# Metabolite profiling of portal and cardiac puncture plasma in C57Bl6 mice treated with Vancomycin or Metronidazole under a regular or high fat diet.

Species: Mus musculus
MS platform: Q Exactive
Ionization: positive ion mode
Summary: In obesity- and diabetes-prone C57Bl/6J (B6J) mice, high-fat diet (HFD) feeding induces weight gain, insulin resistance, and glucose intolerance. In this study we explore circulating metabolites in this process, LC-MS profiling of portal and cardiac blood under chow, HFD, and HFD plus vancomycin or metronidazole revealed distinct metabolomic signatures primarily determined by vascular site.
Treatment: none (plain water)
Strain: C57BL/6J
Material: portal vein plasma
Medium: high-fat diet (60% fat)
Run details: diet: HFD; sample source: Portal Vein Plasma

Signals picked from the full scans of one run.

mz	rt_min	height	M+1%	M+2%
639.442	5.59	2.6e5	-	-
762.499	5.59	2.3e5	-	-
81.017	5.59	3.0e6	-	-
267.153	5.59	5.8e5	-	-
186.075	5.59	3.0e5	-	-
214.084	5.59	2.5e5	-	-
84.943	5.59	2.1e5	-	-
140.106	5.59	1.9e5	-	-
754.567	5.59	2.5e6	50	14
750.536	5.59	2.2e6	48	-
728.552	5.60	5.8e5	56	-
474.203	5.60	2.2e5	-	-
738.500	5.60	2.1e5	54	-
332.307	5.61	2.8e5	25	36
719.496	5.61	2.0e5	73	-
342.370	5.61	1.9e5	29	-
726.537	5.62	6.5e5	46	-
771.560	5.62	1.7e5	-	-
539.047	5.62	1.7e5	-	-
80.024	5.62	1.3e6	-	-
83.060	5.62	6.9e5	-	-
132.076	5.62	3.6e5	-	-
162.075	5.62	2.6e5	-	-
276.068	5.63	3.0e5	17	-
700.521	5.63	5.3e5	50	-
745.493	5.63	3.4e5	45	17
307.163	5.63	2.2e5	25	-
743.535	5.64	6.8e5	-	-
758.598	5.64	5.4e5	50	-
714.307	5.64	1.9e5	50	-
742.531	5.65	1.7e6	-	-
366.289	5.65	4.8e5	29	33
185.127	5.65	4.2e5	-	-
690.475	5.65	2.2e5	-	-
393.308	5.65	1.7e5	23	-
581.329	5.66	2.4e5	41	-
760.612	5.66	2.3e5	45	16
730.568	5.66	1.5e6	48	-
504.335	5.67	1.7e5	27	-
74.096	5.68	2.7e6	-	-
